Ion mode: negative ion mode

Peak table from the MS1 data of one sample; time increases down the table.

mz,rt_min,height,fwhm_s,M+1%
161.869,13.12,1.1e1,5,-
103.919,13.12,5.1e0,5,-
887.690,13.13,8.1e0,6,-
146.942,13.13,7.1e0,7,-
138.873,13.14,2.5e1,4,-
183.015,13.15,1.0e1,4,-
325.179,13.16,1.1e1,6,-
135.901,13.16,7.1e0,4,-
176.825,13.17,2.2e1,5,-
324.757,13.17,9.1e0,4,-
903.690,13.17,7.1e0,4,-
125.876,13.18,1.8e1,10,-
102.912,13.19,1.1e1,7,-
120.901,13.19,6.9e0,5,-
104.911,13.19,5.1e0,5,-
264.168,13.20,3.1e1,3,-
137.008,13.20,2.8e1,12,-
114.935,13.20,9.3e0,5,-
429.794,13.20,6.6e0,9,-
138.869,13.21,2.9e1,9,-
117.923,13.21,1.9e1,4,-
180.862,13.21,1.6e1,7,-
451.335,13.21,8.1e0,3,-
210.829,13.21,7.0e0,3,-
363.064,13.22,1.0e1,6,-
118.996,13.23,5.1e0,5,-
405.271,13.23,3.0e1,6,-
163.868,13.23,1.2e1,6,-
162.985,13.23,8.1e0,7,-
311.174,13.25,2.6e1,6,-
318.726,13.26,1.2e1,4,-
118.933,13.26,1.2e1,5,-
162.991,13.26,5.7e0,6,-
110.942,13.26,4.1e0,4,-
195.809,13.27,2.6e1,3,-
486.286,13.28,2.8e1,9,-
293.180,13.28,1.1e1,3,-
159.866,13.28,1.0e1,5,-
143.864,13.28,6.1e0,5,-
140.868,13.28,1.4e1,8,-
299.247,13.28,5.6e0,5,-
161.863,13.29,1.3e1,5,-
171.834,13.29,8.1e0,5,-
330.796,13.29,5.1e0,5,-
178.866,13.30,1.4e1,8,-
102.949,13.30,1.2e1,12,-
214.818,13.30,6.1e0,4,-
146.899,13.30,5.1e0,6,-
162.837,13.31,3.5e1,4,-
160.840,13.31,3.4e1,3,-
138.872,13.31,3.3e1,7,-
265.151,13.31,1.8e1,4,-
141.869,13.31,9.1e0,7,-
113.926,13.31,8.3e0,5,-
406.262,13.31,8.1e0,4,-
158.939,13.31,5.1e0,3,-
199.807,13.32,2.2e1,7,-
264.168,13.32,1.5e1,6,-
135.897,13.32,8.1e0,7,-
102.913,13.33,6.1e0,6,-
177.843,13.33,4.1e0,6,-
572.425,13.34,4.1e0,5,-
140.875,13.34,9.3e0,8,-
171.830,13.34,9.1e0,2,-
173.837,13.34,9.1e0,6,-
180.863,13.35,1.9e1,7,-
158.925,13.37,4.1e0,6,-
134.882,13.38,5.3e1,4,-
112.983,13.39,7.3e0,7,-
309.174,13.39,5.1e0,3,-
159.869,13.39,1.1e1,4,-
110.938,13.39,5.1e0,6,-
117.926,13.40,2.6e1,16,-
102.942,13.41,1.1e1,5,-
197.810,13.42,3.4e1,14,-
160.839,13.42,2.8e1,4,-
200.855,13.42,1.2e1,5,-
206.824,13.42,1.1e1,4,-
138.875,13.43,3.1e1,7,-
137.006,13.43,2.5e1,6,-
492.107,13.43,1.0e1,5,-
406.276,13.43,9.1e0,6,-
405.264,13.44,3.4e1,9,-
100.929,13.45,4.2e1,6,-
104.913,13.45,7.1e0,6,-
153.870,13.45,6.1e0,5,-
465.342,13.45,1.2e1,5,-
421.237,13.45,6.1e0,3,-
670.484,13.45,5.1e0,4,-
320.730,13.46,1.1e1,2,-
129.869,13.46,4.5e0,5,-
697.501,13.47,1.5e1,5,-
125.870,13.47,1.3e1,3,-
466.338,13.47,6.1e0,3,-
178.860,13.48,1.6e1,7,-
887.690,13.48,8.1e0,3,-
137.008,13.49,2.6e1,14,-
176.830,13.49,2.2e1,6,-
353.206,13.49,8.1e0,7,-
297.744,13.49,6.2e0,7,-
118.903,13.50,1.2e1,9,-
183.849,13.50,5.1e0,4,-
136.873,13.50,5.5e1,11,-
195.815,13.50,3.0e1,5,-
199.806,13.50,2.2e1,6,-
180.864,13.50,2.1e1,3,-
297.250,13.50,7.1e0,6,-
888.665,13.51,1.0e1,3,-
495.337,13.51,6.2e0,5,-
125.922,13.52,1.1e1,6,-
324.763,13.52,9.1e0,5,-
902.683,13.53,1.0e1,6,-
486.289,13.54,2.3e1,3,-
102.907,13.54,8.1e0,5,-
158.942,13.54,4.1e0,3,-
138.870,13.56,2.6e1,4,-
102.951,13.56,1.4e1,3,-
903.683,13.56,1.0e1,4,-
197.861,13.56,6.1e0,4,-
126.883,13.56,5.9e0,5,-
916.668,13.56,5.1e0,3,-
114.934,13.57,1.5e1,6,-
102.927,13.57,8.0e0,3,-
161.863,13.58,1.1e1,4,-
344.859,13.58,5.1e0,4,-
117.927,13.59,2.4e1,4,-
199.849,13.60,1.9e1,4,-
110.942,13.60,6.1e0,6,-
165.854,13.60,5.1e0,4,-
199.802,13.61,1.6e1,6,-
163.865,13.61,1.1e1,3,-
157.931,13.61,5.1e0,4,-
129.868,13.61,4.1e0,3,-
326.763,13.62,1.8e1,4,-
311.171,13.62,1.3e1,5,-
135.896,13.62,8.1e0,4,-
195.812,13.64,3.5e1,20,-
100.931,13.65,4.5e1,11,-
486.291,13.66,2.3e1,3,-
127.871,13.66,8.8e0,7,-
293.179,13.67,1.6e1,7,-
140.867,13.67,1.5e1,5,-
118.929,13.67,1.0e1,10,-
117.930,13.67,3.3e1,6,-
901.682,13.67,1.8e1,5,-
125.876,13.67,9.3e0,5,-
572.421,13.67,7.1e0,4,-
160.842,13.68,3.0e1,17,-
264.164,13.68,9.3e0,3,-
328.754,13.68,8.1e0,3,-
146.928,13.68,7.1e0,4,-
207.830,13.69,5.1e0,7,-
485.281,13.70,5.3e1,4,-
484.696,13.70,6.1e0,4,-
197.812,13.71,3.0e1,4,-
162.837,13.71,2.3e1,6,-
318.722,13.71,1.6e1,4,-
171.834,13.71,1.2e1,9,-
102.954,13.71,1.1e1,5,-
339.205,13.72,1.2e1,4,-
457.781,13.72,4.1e0,6,-
324.761,13.74,1.2e1,5,-
137.874,13.74,1.1e1,3,-
353.204,13.74,1.0e1,7,-
127.874,13.74,9.1e0,5,-
100.934,13.76,4.4e1,9,-
136.876,13.77,5.3e1,3,-
887.676,13.77,1.7e1,4,-
114.940,13.77,1.2e1,3,-
159.866,13.77,9.1e0,5,-
197.807,13.78,2.8e1,4,-
208.828,13.78,1.7e1,4,-
184.860,13.79,1.1e1,9,-
159.873,13.80,1.6e1,4,-
180.863,13.82,2.0e1,5,-
901.696,13.82,1.9e1,3,-
903.670,13.82,9.3e0,4,-
887.702,13.83,2.2e1,7,-
263.161,13.84,2.9e1,2,-
113.926,13.84,1.1e1,5,-
134.882,13.86,5.7e1,4,-
163.867,13.86,1.5e1,13,-
176.829,13.87,1.9e1,5,-
326.753,13.88,1.4e1,4,-
199.804,13.88,1.4e1,4,-
125.873,13.88,1.2e1,6,-
171.832,13.88,9.1e0,8,-
218.816,13.88,7.0e0,3,-
100.931,13.89,4.9e1,21,-
162.840,13.89,2.4e1,8,-
161.866,13.89,1.7e1,7,-
669.484,13.89,1.1e1,6,-
102.912,13.89,9.1e0,5,-
125.934,13.89,8.7e0,5,-
134.878,13.91,4.1e1,3,-
160.840,13.91,1.8e1,3,-
297.238,13.91,5.5e0,5,-
901.679,13.93,2.0e1,4,-
178.866,13.93,2.0e1,8,-
140.867,13.93,1.2e1,4,-
